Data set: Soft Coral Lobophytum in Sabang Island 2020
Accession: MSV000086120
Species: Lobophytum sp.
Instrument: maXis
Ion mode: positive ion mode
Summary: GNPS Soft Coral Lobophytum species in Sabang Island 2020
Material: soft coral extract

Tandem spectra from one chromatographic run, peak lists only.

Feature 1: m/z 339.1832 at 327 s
idx	mz	RA %
1	91.020	3.7
2	107.056	4.0
3	130.047	3.4
4	133.073	7.9
5	173.110	3.9
6	174.043	3.6
7	175.091	5.9
8	195.096	4.0
9	337.167	31.7
10	339.182	100.0

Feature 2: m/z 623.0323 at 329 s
idx	mz	RA %
1	393.963	15.1
2	413.970	10.2
3	415.967	7.1
4	455.980	17.0
5	475.990	15.5
6	477.983	31.3
7	540.005	74.2
8	541.007	8.5
9	558.014	22.0
10	623.032	100.0

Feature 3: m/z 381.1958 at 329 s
idx	mz	RA %
1	105.038	5.2
2	119.056	5.2
3	133.075	5.2
4	143.058	7.3
5	159.093	8.0
6	321.170	22.1
7	323.188	6.3
8	339.179	20.3
9	341.198	7.8
10	381.196	100.0

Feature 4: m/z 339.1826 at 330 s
idx	mz	RA %
1	95.056	8.4
2	109.032	7.5
3	147.091	9.6
4	159.093	13.5
5	181.071	6.6
6	197.075	8.5
7	203.054	6.4
8	279.157	7.0
9	337.169	16.6
10	339.184	100.0

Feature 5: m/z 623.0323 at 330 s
idx	mz	RA %
1	393.963	16.6
2	413.971	8.5
3	415.966	9.4
4	455.983	14.5
5	475.989	15.0
6	477.986	27.9
7	540.004	72.0
8	541.007	7.6
9	558.016	23.1
10	623.032	100.0

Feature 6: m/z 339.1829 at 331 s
idx	mz	RA %
1	93.037	16.0
2	105.041	12.7
3	117.044	11.5
4	119.056	16.4
5	145.074	10.1
6	171.093	12.6
7	189.142	14.3
8	217.139	10.7
9	337.169	41.6
10	339.182	100.0

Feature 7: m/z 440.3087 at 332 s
idx	mz	RA %
1	145.077	9.8
2	159.094	9.4
3	253.180	12.4
4	266.269	100.0
5	267.272	23.3
6	284.281	19.7
7	299.186	12.4
8	321.173	14.3
9	381.195	24.7
10	438.294	8.6

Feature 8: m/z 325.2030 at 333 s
idx	mz	RA %
1	137.033	17.3
2	159.093	16.3
3	171.071	18.6
4	180.077	48.5
5	189.083	65.2
6	241.099	26.4
7	248.108	23.9
8	249.088	24.8
9	294.115	19.5
10	325.203	100.0

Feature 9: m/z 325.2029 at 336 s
idx	mz	RA %
1	137.033	11.0
2	180.076	12.6
3	189.081	8.7
4	241.097	18.6
5	243.084	12.2
6	248.109	13.1
7	249.085	9.2
8	264.100	9.1
9	294.116	8.1
10	325.203	100.0

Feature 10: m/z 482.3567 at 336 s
idx	mz	RA %
1	86.063	11.1
2	104.076	100.0
3	105.079	6.4
4	124.972	23.7
5	166.040	4.1
6	184.052	79.2
7	185.056	6.0
8	424.285	3.0
9	482.357	48.5

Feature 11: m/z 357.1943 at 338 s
idx	mz	RA %
1	105.039	14.9
2	133.074	14.9
3	147.091	18.4
4	159.094	15.3
5	173.111	15.7
6	185.111	14.1
7	341.172	14.7
8	355.182	33.4
9	355.216	35.4
10	357.194	100.0

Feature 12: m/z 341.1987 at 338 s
idx	mz	RA %
1	114.061	2.1
2	240.253	9.8
3	282.266	4.8
4	299.293	5.9
5	339.183	100.0
6	341.197	16.6

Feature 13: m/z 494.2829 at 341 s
idx	mz	RA %
1	135.090	32.5
2	336.174	89.8
3	336.676	41.6
4	345.180	99.1
5	345.681	43.8
6	373.160	21.4
7	391.171	28.7
8	491.373	100.0
9	492.378	33.6
10	494.283	25.5

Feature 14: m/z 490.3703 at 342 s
idx	mz	RA %
1	86.063	1.6
2	104.076	57.5
3	105.079	3.6
4	132.075	18.6
5	133.078	1.5
6	490.370	100.0

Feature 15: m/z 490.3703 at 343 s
idx	mz	RA %
1	86.062	1.4
2	104.076	66.8
3	105.079	4.1
4	132.075	21.3
5	133.077	1.7
6	313.263	2.2
7	490.370	100.0

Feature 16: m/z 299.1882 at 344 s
idx	mz	RA %
1	119.056	88.1
2	143.059	100.0
3	145.075	92.4
4	147.091	79.1
5	157.078	87.0
6	159.092	81.2
7	161.073	80.3
8	169.077	80.8
9	175.090	91.3
10	299.188	67.9

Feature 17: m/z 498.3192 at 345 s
idx	mz	RA %
1	152.043	10.1
2	363.276	5.9
3	374.295	41.8
4	375.298	10.8
5	434.318	53.9
6	435.322	22.1
7	438.296	97.3
8	439.299	29.1
9	440.298	6.4
10	498.319	100.0

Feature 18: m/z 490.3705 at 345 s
idx	mz	RA %
1	95.053	4.3
2	104.076	58.6
3	105.081	2.1
4	109.071	3.4
5	132.075	18.9
6	239.221	9.4
7	257.236	2.4
8	313.263	24.6
9	314.263	3.9
10	490.370	100.0

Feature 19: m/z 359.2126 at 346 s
idx	mz	RA %
1	119.056	78.8
2	131.058	100.0
3	133.074	89.0
4	145.076	91.0
5	157.077	83.1
6	159.093	87.5
7	169.079	70.8
8	171.094	69.0
9	183.096	94.1
10	197.111	70.4

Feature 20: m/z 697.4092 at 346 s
idx	mz	RA %
1	321.173	4.6
2	323.184	2.2
3	339.183	100.0
4	340.187	20.0
5	341.196	6.4
6	379.176	2.3
7	381.196	16.2
8	382.200	3.1
9	383.210	5.0
10	385.227	4.5

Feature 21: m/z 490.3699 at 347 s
idx	mz	RA %
1	85.066	2.7
2	86.062	4.1
3	95.052	2.1
4	104.076	47.3
5	132.075	19.4
6	133.075	2.0
7	308.932	2.0
8	313.264	3.2
9	432.252	2.8
10	490.370	100.0

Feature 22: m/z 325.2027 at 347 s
idx	mz	RA %
1	91.021	8.1
2	93.039	6.6
3	121.072	10.8
4	123.087	6.6
5	129.043	6.6
6	145.077	13.2
7	147.092	7.3
8	171.096	7.8
9	173.105	5.8
10	325.201	100.0

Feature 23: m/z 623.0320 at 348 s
idx	mz	RA %
1	154.986	26.5
2	252.972	19.9
3	325.204	23.2
4	393.962	15.8
5	455.983	15.8
6	475.987	16.3
7	477.983	31.3
8	540.003	86.7
9	558.015	28.5
10	623.032	100.0

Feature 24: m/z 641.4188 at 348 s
idx	mz	RA %
1	325.203	41.7
2	326.206	10.0
3	327.219	4.3
4	339.183	100.0
5	340.187	22.7
6	341.198	6.5
7	502.499	3.7
8	520.506	4.4
9	554.178	6.9
10	555.182	4.7

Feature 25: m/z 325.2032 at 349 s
idx	mz	RA %
1	109.072	6.7
2	147.092	10.1
3	159.094	6.5
4	161.070	5.1
5	197.030	5.8
6	207.075	6.3
7	235.117	5.5
8	282.304	7.2
9	323.192	6.6
10	325.202	100.0

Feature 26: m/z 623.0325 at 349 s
idx	mz	RA %
1	154.986	12.7
2	325.205	11.4
3	331.942	9.6
4	393.963	19.0
5	455.982	13.9
6	475.990	18.0
7	477.984	30.7
8	540.003	78.5
9	558.014	28.6
10	623.032	100.0

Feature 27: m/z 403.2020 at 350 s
idx	mz	RA %
1	147.092	6.2
2	251.109	10.3
3	283.249	18.8
4	284.253	9.9
5	329.163	11.7
6	349.191	10.7
7	371.173	100.0
8	372.178	11.4
9	401.222	6.8
10	403.200	31.2

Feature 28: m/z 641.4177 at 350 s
idx	mz	RA %
1	264.255	5.7
2	325.202	38.6
3	326.207	7.9
4	327.217	9.5
5	339.183	100.0
6	340.185	18.0
7	341.198	8.9
8	502.494	7.9
9	520.504	8.7
10	554.180	5.9

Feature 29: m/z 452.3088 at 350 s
idx	mz	RA %
1	98.066	7.3
2	104.076	4.2
3	109.071	4.3
4	154.986	7.7
5	185.109	4.3
6	213.151	4.0
7	280.286	100.0
8	281.292	17.4
9	298.299	18.5
10	452.303	9.1

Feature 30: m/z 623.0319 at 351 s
idx	mz	RA %
1	393.964	20.2
2	413.968	12.5
3	415.965	10.3
4	455.982	15.5
5	475.989	16.1
6	477.985	32.4
7	540.004	81.8
8	541.006	10.1
9	558.016	27.7
10	623.031	100.0

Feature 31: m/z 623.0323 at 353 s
idx	mz	RA %
1	393.964	16.2
2	413.970	12.4
3	415.967	10.3
4	455.983	16.6
5	475.990	14.7
6	477.984	26.9
7	540.004	80.2
8	541.005	6.9
9	558.014	23.3
10	623.031	100.0

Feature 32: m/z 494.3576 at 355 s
idx	mz	RA %
1	86.062	13.4
2	104.076	65.0
3	124.972	30.6
4	154.986	5.8
5	181.004	19.3
6	184.052	100.0
7	239.220	7.0
8	240.082	18.6
9	313.262	7.7
10	494.357	62.8

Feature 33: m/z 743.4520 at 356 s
idx	mz	RA %
1	323.188	21.5
2	324.191	4.8
3	383.212	100.0
4	384.215	25.9
5	385.218	3.6

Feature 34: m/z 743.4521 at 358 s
idx	mz	RA %
1	323.187	21.4
2	324.191	4.8
3	383.211	100.0
4	384.215	24.5
5	385.219	3.9

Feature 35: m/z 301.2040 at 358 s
idx	mz	RA %
1	119.056	96.8
2	131.058	100.0
3	133.074	90.6
4	145.075	94.3
5	147.091	73.9
6	159.093	97.0
7	171.095	79.7
8	199.128	75.1
9	255.196	89.6
10	301.205	91.2

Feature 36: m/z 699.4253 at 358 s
idx	mz	RA %
1	323.189	15.2
2	324.190	3.0
3	337.162	3.3
4	339.183	100.0
5	340.188	21.5
6	341.199	28.9
7	342.201	4.2
8	343.213	3.0
9	383.212	61.9
10	384.215	14.9

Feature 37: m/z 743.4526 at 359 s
idx	mz	RA %
1	323.188	22.3
2	324.191	5.1
3	383.212	100.0
4	384.215	27.3
5	385.218	3.7

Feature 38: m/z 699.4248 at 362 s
idx	mz	RA %
1	323.187	16.4
2	324.193	5.1
3	337.166	3.5
4	339.183	100.0
5	340.186	21.7
6	341.197	34.9
7	342.202	5.4
8	383.211	77.3
9	384.214	17.0
10	385.220	3.9

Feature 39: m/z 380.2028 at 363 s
idx	mz	RA %
1	95.054	6.9
2	145.075	10.1
3	147.091	9.0
4	159.093	6.8
5	255.194	9.3
6	323.187	100.0
7	339.183	78.4
8	340.187	13.3
9	341.198	12.8
10	357.195	14.6

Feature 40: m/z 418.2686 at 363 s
idx	mz	RA %
1	150.064	7.3
2	171.010	2.3
3	218.133	23.9
4	219.139	7.1
5	286.200	4.5
6	354.267	45.5
7	355.271	11.7
8	356.274	2.2
9	403.244	3.7
10	418.268	100.0

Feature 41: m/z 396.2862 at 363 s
idx	mz	RA %
1	95.053	12.3
2	108.017	53.9
3	109.070	14.8
4	123.088	15.9
5	196.149	23.0
6	208.151	25.3
7	250.199	12.9
8	264.217	16.6
9	332.284	100.0
10	333.288	20.5

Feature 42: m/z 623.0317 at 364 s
idx	mz	RA %
1	393.964	17.0
2	413.970	11.4
3	415.967	10.5
4	455.983	15.5
5	475.990	16.9
6	477.987	31.7
7	540.004	79.5
8	541.008	9.9
9	558.016	26.3
10	623.032	100.0

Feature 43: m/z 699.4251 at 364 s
idx	mz	RA %
1	323.187	13.7
2	324.192	3.3
3	339.183	100.0
4	340.188	20.8
5	341.198	29.1
6	342.203	4.5
7	343.214	4.2
8	371.173	3.6
9	383.211	67.9
10	384.214	17.2

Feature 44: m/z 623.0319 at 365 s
idx	mz	RA %
1	331.943	9.1
2	393.962	18.0
3	413.969	10.7
4	455.983	12.5
5	475.990	21.0
6	477.986	27.4
7	540.004	83.1
8	541.004	9.7
9	558.015	25.8
10	623.031	100.0

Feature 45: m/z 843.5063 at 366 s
idx	mz	RA %
1	184.053	2.1
2	425.295	1.9
3	467.273	2.2
4	510.292	2.5
5	527.295	39.3
6	528.302	13.2
7	529.304	2.5
8	825.504	4.2
9	841.482	3.5
10	843.506	100.0

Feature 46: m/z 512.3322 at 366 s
idx	mz	RA %
1	75.008	17.4
2	85.067	19.4
3	88.005	48.6
4	98.952	100.0
5	106.018	30.3
6	154.986	66.0
7	172.999	34.6
8	185.995	15.7
9	327.315	29.3
10	425.294	24.3

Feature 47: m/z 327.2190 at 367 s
idx	mz	RA %
1	95.053	11.3
2	105.038	7.0
3	107.056	8.0
4	119.058	8.8
5	145.075	7.1
6	147.091	10.3
7	171.094	9.1
8	173.108	7.9
9	325.201	17.6
10	327.219	100.0

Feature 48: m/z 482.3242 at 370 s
idx	mz	RA %
1	136.046	6.5
2	150.064	7.3
3	358.300	36.6
4	359.303	14.5
5	388.276	6.4
6	418.324	73.4
7	419.325	12.9
8	422.300	97.9
9	423.305	28.7
10	482.322	100.0

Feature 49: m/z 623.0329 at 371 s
idx	mz	RA %
1	331.944	10.3
2	393.964	17.3
3	413.968	9.2
4	415.968	9.3
5	455.983	13.5
6	475.989	16.5
7	477.984	27.3
8	540.004	78.7
9	558.015	24.1
10	623.031	100.0

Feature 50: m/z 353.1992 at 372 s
idx	mz	RA %
1	117.040	4.0
2	119.055	4.7
3	131.057	5.5
4	157.081	4.6
5	159.095	4.4
6	171.093	3.5
7	209.075	4.0
8	252.073	3.3
9	277.138	3.5
10	353.198	100.0

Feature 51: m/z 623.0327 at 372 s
idx	mz	RA %
1	393.963	17.7
2	413.972	8.3
3	415.966	9.8
4	455.985	14.8
5	475.991	15.8
6	477.985	27.4
7	540.004	78.8
8	541.007	8.7
9	558.014	25.0
10	623.032	100.0

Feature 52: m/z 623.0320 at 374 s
idx	mz	RA %
1	393.963	15.0
2	413.970	10.3
3	415.966	11.4
4	455.983	17.1
5	475.989	20.7
6	477.986	27.8
7	540.005	78.7
8	541.009	11.9
9	558.015	26.3
10	623.031	100.0

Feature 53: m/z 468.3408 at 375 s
idx	mz	RA %
1	75.008	23.1
2	85.066	24.7
3	98.953	100.0
4	141.999	34.9
5	154.986	49.9
6	172.999	69.3
7	294.305	70.8
8	312.309	22.7
9	327.315	92.7
10	425.295	59.1

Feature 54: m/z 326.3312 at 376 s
idx	mz	RA %
1	109.072	10.1
2	121.072	9.8
3	131.059	13.5
4	147.092	9.0
5	159.091	11.6
6	171.091	12.7
7	185.111	10.8
8	282.298	9.8
9	324.315	8.6
10	326.331	100.0

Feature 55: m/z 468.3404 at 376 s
idx	mz	RA %
1	98.952	6.2
2	142.001	2.6
3	154.986	8.2
4	294.303	100.0
5	295.307	22.0
6	312.315	24.7
7	313.319	5.9
8	392.285	6.5
9	448.314	6.2
10	466.324	8.6

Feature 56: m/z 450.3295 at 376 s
idx	mz	RA %
1	126.003	6.8
2	164.023	7.0
3	165.008	6.4
4	182.036	9.9
5	280.286	5.0
6	376.289	27.6
7	377.292	5.6
8	432.318	100.0
9	433.321	29.2
10	434.331	8.8

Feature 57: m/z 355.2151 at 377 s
idx	mz	RA %
1	95.051	4.1
2	98.954	4.2
3	109.071	6.0
4	161.109	3.4
5	195.081	4.1
6	197.110	4.9
7	310.333	6.0
8	329.144	3.6
9	353.200	24.0
10	355.214	100.0

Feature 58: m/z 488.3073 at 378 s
idx	mz	RA %
1	120.937	5.9
2	176.971	38.1
3	194.982	5.8
4	294.303	5.4
5	365.293	4.3
6	427.254	9.9
7	445.263	100.0
8	446.266	25.1
9	447.276	10.1
10	488.306	6.7

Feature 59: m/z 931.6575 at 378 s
idx	mz	RA %
1	154.986	3.3
2	294.302	19.6
3	295.305	3.9
4	312.315	13.9
5	313.318	3.1
6	448.314	12.5
7	449.318	4.6
8	466.325	100.0
9	467.329	27.5
10	468.336	4.7

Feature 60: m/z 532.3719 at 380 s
idx	mz	RA %
1	86.062	2.9
2	104.076	21.2
3	146.956	5.1
4	184.053	3.8
5	473.296	100.0
6	474.300	26.7
7	475.302	3.8
8	532.371	15.8

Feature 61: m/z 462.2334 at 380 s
idx	mz	RA %
1	154.986	3.6
2	288.181	4.6
3	294.303	67.5
4	295.307	4.8
5	312.315	18.3
6	392.287	3.9
7	426.255	7.4
8	427.259	3.2
9	448.318	2.8
10	462.234	100.0

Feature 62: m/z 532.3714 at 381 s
idx	mz	RA %
1	86.063	3.6
2	104.076	23.9
3	146.956	6.5
4	473.296	100.0
5	474.300	26.2
6	475.302	3.9
7	532.372	14.9

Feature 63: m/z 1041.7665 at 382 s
idx	mz	RA %
1	104.076	32.2
2	473.297	37.4
3	474.301	9.8
4	510.391	4.0
5	524.406	2.7
6	532.372	100.0
7	533.374	32.5
8	534.378	5.8
9	1039.255	3.3
10	1041.765	14.2

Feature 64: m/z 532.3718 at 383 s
idx	mz	RA %
1	86.062	3.9
2	104.076	23.5
3	146.957	6.2
4	473.297	100.0
5	474.301	25.6
6	475.302	4.1
7	532.372	13.1

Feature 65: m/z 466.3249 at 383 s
idx	mz	RA %
1	154.985	3.5
2	196.055	3.7
3	294.303	100.0
4	295.307	28.2
5	312.316	21.0
6	313.318	6.4
7	448.313	7.3
8	463.237	6.3
9	464.233	16.2
10	466.325	8.0

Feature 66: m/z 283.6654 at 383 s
idx	mz	RA %
1	93.037	71.0
2	119.057	62.5
3	145.075	77.1
4	147.091	71.8
5	157.077	75.8
6	159.093	97.4
7	161.072	80.1
8	171.095	100.0
9	175.090	73.1
10	267.195	81.2

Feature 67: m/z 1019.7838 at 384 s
idx	mz	RA %
1	104.076	19.3
2	184.052	3.6
3	355.178	3.9
4	473.299	4.7
5	510.389	100.0
6	511.393	30.2
7	512.397	7.8
8	532.372	10.9
9	671.397	5.1
10	1019.780	10.1

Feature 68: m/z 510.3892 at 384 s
idx	mz	RA %
1	86.062	11.9
2	104.076	100.0
3	105.079	5.6
4	124.972	19.7
5	166.040	3.8
6	184.052	76.7
7	185.055	4.7
8	510.389	57.7

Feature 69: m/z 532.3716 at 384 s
idx	mz	RA %
1	86.063	4.7
2	104.076	18.2
3	146.957	6.2
4	471.277	2.1
5	473.296	100.0
6	474.300	28.5
7	475.300	3.7
8	532.373	14.7

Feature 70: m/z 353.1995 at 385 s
idx	mz	RA %
1	83.051	7.3
2	93.038	4.9
3	104.077	6.6
4	135.090	5.7
5	181.063	5.1
6	235.045	4.9
7	298.048	6.3
8	306.060	5.0
9	311.341	4.9
10	353.200	100.0

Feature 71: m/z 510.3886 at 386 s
idx	mz	RA %
1	86.062	12.5
2	104.076	100.0
3	105.079	6.2
4	124.972	22.2
5	166.040	3.8
6	184.052	73.1
7	185.055	4.4
8	508.371	2.3
9	510.388	56.1

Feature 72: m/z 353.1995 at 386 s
idx	mz	RA %
1	81.034	5.7
2	107.055	7.4
3	133.074	7.0
4	145.075	5.9
5	148.999	5.6
6	159.094	6.3
7	171.089	5.0
8	203.087	6.8
9	243.121	5.3
10	353.199	100.0

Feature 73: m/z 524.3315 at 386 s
idx	mz	RA %
1	88.006	10.7
2	97.069	7.9
3	98.952	32.5
4	116.077	13.9
5	154.986	62.5
6	172.998	36.4
7	306.303	11.8
8	307.307	10.9
9	352.311	100.0
10	353.316	25.3

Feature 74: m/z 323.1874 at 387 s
idx	mz	RA %
1	107.056	8.6
2	119.057	4.0
3	121.074	8.7
4	128.033	3.8
5	131.061	4.2
6	147.092	6.7
7	155.061	4.4
8	157.077	4.0
9	159.090	5.1
10	323.188	100.0

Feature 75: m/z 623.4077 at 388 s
idx	mz	RA %
1	323.187	100.0
2	324.191	21.3
3	325.198	3.6
4	341.199	21.4
5	342.203	4.6
6	477.987	2.6
7	540.004	6.9
8	558.015	2.1

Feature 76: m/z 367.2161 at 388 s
idx	mz	RA %
1	81.034	12.0
2	105.038	7.7
3	107.052	10.3
4	133.073	8.3
5	171.094	7.7
6	323.188	42.4
7	324.191	100.0
8	325.194	16.5
9	342.200	24.0
10	367.216	65.0

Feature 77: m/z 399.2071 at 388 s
idx	mz	RA %
1	93.037	3.5
2	119.056	5.9
3	159.093	6.0
4	175.125	4.3
5	184.052	3.9
6	291.149	6.1
7	339.186	3.7
8	397.231	3.6
9	397.301	4.1
10	399.207	100.0

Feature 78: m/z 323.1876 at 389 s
idx	mz	RA %
1	95.053	5.8
2	119.059	6.3
3	121.072	5.1
4	143.062	5.3
5	145.072	4.8
6	159.088	4.3
7	163.124	4.5
8	177.067	5.1
9	282.308	9.4
10	323.186	100.0

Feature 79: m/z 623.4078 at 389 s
idx	mz	RA %
1	323.187	100.0
2	324.191	22.3
3	325.199	6.8
4	341.199	20.9
5	342.203	4.6
6	393.964	5.8
7	475.988	4.9
8	477.985	9.9
9	540.003	27.3
10	558.015	10.0

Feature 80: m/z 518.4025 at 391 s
idx	mz	RA %
1	72.991	1.0
2	86.063	1.0
3	99.060	1.6
4	104.076	44.8
5	105.079	5.1
6	119.056	0.9
7	132.075	18.1
8	133.078	1.4
9	385.271	1.4
10	518.402	100.0

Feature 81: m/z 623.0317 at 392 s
idx	mz	RA %
1	323.187	9.9
2	393.963	18.9
3	413.971	12.6
4	455.983	12.9
5	475.989	16.7
6	477.984	29.1
7	540.004	76.3
8	541.007	9.4
9	558.015	28.0
10	623.031	100.0

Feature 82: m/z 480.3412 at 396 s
idx	mz	RA %
1	98.064	6.0
2	98.952	4.0
3	154.986	6.8
4	172.999	2.8
5	308.320	100.0
6	309.323	29.2
7	326.331	16.8
8	327.335	4.0
9	462.331	4.1
10	480.341	10.8

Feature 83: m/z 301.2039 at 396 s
idx	mz	RA %
1	105.039	59.4
2	107.054	58.3
3	119.056	67.8
4	133.074	60.9
5	143.059	61.1
6	145.075	71.4
7	163.088	76.2
8	171.094	62.6
9	175.090	82.5
10	301.203	100.0

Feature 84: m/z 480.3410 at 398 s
idx	mz	RA %
1	154.987	7.1
2	183.977	6.6
3	185.973	9.4
4	257.936	6.6
5	259.933	6.1
6	308.320	100.0
7	309.322	26.4
8	326.332	21.4
9	327.335	6.6
10	480.339	10.0

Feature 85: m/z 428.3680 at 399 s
idx	mz	RA %
1	84.994	65.7
2	85.998	2.5
3	95.053	2.1
4	144.076	10.6
5	267.253	5.0
6	285.265	2.3
7	311.283	2.1
8	369.291	20.0
9	370.294	4.6
10	428.368	100.0

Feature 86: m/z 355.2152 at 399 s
idx	mz	RA %
1	93.036	2.6
2	109.033	2.9
3	135.052	2.9
4	135.090	2.9
5	157.076	3.9
6	310.335	100.0
7	311.338	20.6
8	312.341	4.2
9	353.197	3.1
10	355.215	60.3

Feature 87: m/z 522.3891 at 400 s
idx	mz	RA %
1	86.062	12.7
2	104.076	64.4
3	124.971	28.7
4	166.040	6.7
5	181.004	23.0
6	184.052	84.2
7	185.055	4.8
8	240.083	30.5
9	241.087	3.4
10	522.389	100.0

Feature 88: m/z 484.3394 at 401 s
idx	mz	RA %
1	136.047	5.1
2	146.983	9.8
3	150.064	2.6
4	220.149	2.1
5	360.315	26.7
6	361.318	7.7
7	409.291	16.9
8	410.297	10.3
9	411.300	2.2
10	484.339	100.0

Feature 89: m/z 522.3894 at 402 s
idx	mz	RA %
1	86.062	16.9
2	104.076	75.9
3	105.079	5.0
4	124.972	33.3
5	166.040	5.9
6	181.005	28.4
7	184.052	95.6
8	185.056	5.9
9	240.083	34.2
10	522.389	100.0

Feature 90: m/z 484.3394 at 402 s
idx	mz	RA %
1	136.046	5.2
2	146.982	12.9
3	175.088	2.9
4	206.136	2.5
5	360.315	37.1
6	361.316	11.2
7	409.292	19.3
8	410.297	8.7
9	411.296	3.1
10	484.339	100.0

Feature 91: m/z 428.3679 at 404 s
idx	mz	RA %
1	84.994	80.8
2	85.999	2.4
3	109.071	2.1
4	144.077	11.7
5	145.079	1.9
6	184.054	2.6
7	267.253	4.8
8	369.291	17.7
9	370.292	3.2
10	428.368	100.0

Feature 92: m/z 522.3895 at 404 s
idx	mz	RA %
1	86.063	16.5
2	104.076	65.7
3	105.080	6.0
4	124.971	30.2
5	166.039	8.3
6	181.005	25.2
7	184.052	91.7
8	185.055	5.2
9	240.083	29.2
10	522.389	100.0

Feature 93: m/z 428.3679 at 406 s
idx	mz	RA %
1	84.994	79.3
2	85.998	8.3
3	144.075	8.7
4	191.085	3.3
5	267.251	4.0
6	341.169	3.1
7	369.232	8.0
8	369.290	21.7
9	370.300	6.5
10	428.367	100.0

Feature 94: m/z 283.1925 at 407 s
idx	mz	RA %
1	105.039	89.1
2	107.055	69.9
3	119.057	60.6
4	131.059	56.1
5	157.078	100.0
6	159.093	82.2
7	171.094	71.0
8	175.090	73.8
9	267.196	67.2
10	283.192	62.8

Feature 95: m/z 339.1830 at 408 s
idx	mz	RA %
1	95.014	4.4
2	145.076	4.7
3	149.070	5.1
4	159.092	4.9
5	160.102	6.6
6	163.955	7.3
7	209.112	4.5
8	282.271	4.2
9	294.307	5.5
10	339.184	100.0

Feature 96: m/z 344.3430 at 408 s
idx	mz	RA %
1	74.025	89.9
2	105.039	23.1
3	107.054	31.2
4	119.056	37.5
5	131.059	23.1
6	143.057	23.0
7	169.079	31.0
8	267.196	31.9
9	285.209	56.4
10	344.341	100.0

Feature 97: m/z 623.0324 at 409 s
idx	mz	RA %
1	393.963	13.5
2	413.971	11.1
3	415.966	8.6
4	455.982	12.2
5	475.990	15.0
6	477.986	26.2
7	540.004	79.6
8	541.006	9.6
9	558.016	22.0
10	623.033	100.0

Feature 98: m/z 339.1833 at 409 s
idx	mz	RA %
1	91.020	7.9
2	105.037	5.3
3	107.055	6.7
4	119.057	9.2
5	143.060	9.8
6	210.125	5.8
7	215.125	5.5
8	289.192	7.0
9	296.318	12.5
10	339.183	100.0

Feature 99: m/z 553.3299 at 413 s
idx	mz	RA %
1	119.056	52.7
2	133.074	51.7
3	157.077	64.7
4	169.079	73.4
5	181.079	60.4
6	195.097	55.9
7	196.104	60.8
8	197.111	65.7
9	211.129	100.0
10	553.330	75.8

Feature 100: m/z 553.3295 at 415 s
idx	mz	RA %
1	157.077	46.2
2	169.080	45.5
3	171.093	47.8
4	181.079	40.0
5	184.051	76.3
6	196.105	64.7
7	197.112	41.7
8	209.112	48.1
9	211.130	100.0
10	553.332	58.3

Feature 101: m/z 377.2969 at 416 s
idx	mz	RA %
1	109.035	4.0
2	119.056	2.0
3	123.052	8.6
4	179.121	100.0
5	180.125	13.6
6	193.138	2.5
7	321.233	2.1
8	359.287	3.0
9	377.296	26.7

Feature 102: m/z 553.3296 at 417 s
idx	mz	RA %
1	121.073	41.6
2	157.077	39.0
3	171.095	51.1
4	181.079	37.3
5	183.097	32.8
6	184.053	68.8
7	196.105	39.0
8	211.130	91.8
9	235.132	32.4
10	553.330	100.0

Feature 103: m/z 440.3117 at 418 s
idx	mz	RA %
1	152.044	9.6
2	166.061	2.9
3	236.144	2.2
4	360.314	7.2
5	361.317	1.9
6	362.294	1.9
7	376.310	20.1
8	377.314	4.9
9	425.286	2.4
10	440.311	100.0

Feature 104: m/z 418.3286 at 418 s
idx	mz	RA %
1	90.004	3.1
2	108.017	12.5
3	336.316	49.2
4	337.320	10.8
5	354.328	100.0
6	355.331	22.2
7	356.331	2.4

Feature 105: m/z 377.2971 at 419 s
idx	mz	RA %
1	119.056	7.3
2	123.052	89.3
3	124.055	7.6
4	137.069	8.2
5	179.122	30.3
6	303.219	6.8
7	321.231	70.8
8	322.235	12.6
9	359.285	10.0
10	377.296	100.0

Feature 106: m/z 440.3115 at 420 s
idx	mz	RA %
1	124.008	2.9
2	145.078	3.1
3	152.043	13.1
4	360.312	4.7
5	362.292	3.1
6	376.309	16.0
7	377.313	4.7
8	421.259	6.4
9	425.282	3.7
10	440.311	100.0

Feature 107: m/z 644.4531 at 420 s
idx	mz	RA %
1	104.076	32.7
2	132.075	13.0
3	264.253	27.6
4	280.249	10.6
5	500.480	12.6
6	502.494	40.0
7	503.502	12.5
8	520.506	44.1
9	521.509	14.6
10	644.454	100.0

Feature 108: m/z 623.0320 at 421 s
idx	mz	RA %
1	393.964	18.1
2	413.971	11.1
3	415.965	9.2
4	455.982	15.1
5	475.989	18.0
6	477.984	27.1
7	540.003	77.7
8	541.009	9.1
9	558.015	24.8
10	623.032	100.0

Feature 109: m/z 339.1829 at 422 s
idx	mz	RA %
1	109.071	5.9
2	133.076	8.5
3	135.089	4.3
4	175.089	7.6
5	183.092	4.4
6	213.059	4.2
7	293.162	6.2
8	311.178	16.2
9	329.193	13.6
10	339.182	100.0

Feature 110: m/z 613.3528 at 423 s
idx	mz	RA %
1	131.059	23.8
2	133.074	28.2
3	157.079	27.5
4	163.053	100.0
5	177.066	31.5
6	207.098	30.1
7	211.131	37.1
8	297.174	26.9
9	319.192	34.0
10	553.331	45.5

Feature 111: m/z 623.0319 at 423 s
idx	mz	RA %
1	393.964	15.7
2	413.971	11.5
3	415.966	12.6
4	455.982	15.5
5	475.990	16.6
6	477.985	30.3
7	540.004	84.1
8	541.006	9.3
9	558.016	24.4
10	623.032	100.0

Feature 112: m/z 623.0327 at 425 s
idx	mz	RA %
1	393.963	16.0
2	413.971	9.4
3	415.968	8.4
4	455.982	12.4
5	475.989	11.8
6	477.986	29.9
7	540.003	76.1
8	541.005	9.4
9	558.015	21.6
10	623.031	100.0

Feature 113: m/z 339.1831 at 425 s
idx	mz	RA %
1	71.013	4.4
2	124.058	4.3
3	162.022	4.2
4	163.092	5.2
5	183.043	7.3
6	185.114	4.8
7	224.107	8.4
8	249.075	4.7
9	296.315	5.6
10	339.183	100.0

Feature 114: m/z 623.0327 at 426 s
idx	mz	RA %
1	393.963	16.0
2	413.971	8.6
3	415.965	9.3
4	455.983	12.7
5	475.990	14.7
6	477.985	26.4
7	540.004	74.0
8	541.006	8.6
9	558.015	24.5
10	623.031	100.0

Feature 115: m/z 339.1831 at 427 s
idx	mz	RA %
1	137.034	5.8
2	159.089	5.1
3	175.088	7.1
4	180.080	5.0
5	224.108	35.4
6	225.116	39.3
7	296.318	7.8
8	329.184	5.1
9	337.247	22.0
10	339.184	100.0

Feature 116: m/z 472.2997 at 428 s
idx	mz	RA %
1	145.076	1.8
2	257.216	2.2
3	313.193	1.4
4	315.216	3.5
5	331.205	2.5
6	375.245	4.7
7	412.276	64.7
8	413.280	17.5
9	414.277	2.0
10	472.299	100.0

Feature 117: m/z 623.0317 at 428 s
idx	mz	RA %
1	393.963	15.9
2	413.970	9.9
3	415.967	9.9
4	455.982	15.7
5	475.988	18.3
6	477.987	31.2
7	540.004	84.2
8	541.008	10.9
9	558.016	27.3
10	623.032	100.0

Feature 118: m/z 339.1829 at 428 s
idx	mz	RA %
1	91.020	8.2
2	93.035	5.5
3	143.063	8.2
4	165.027	5.5
5	181.969	5.4
6	237.070	5.8
7	264.253	5.8
8	337.156	5.6
9	337.248	13.7
10	339.182	100.0
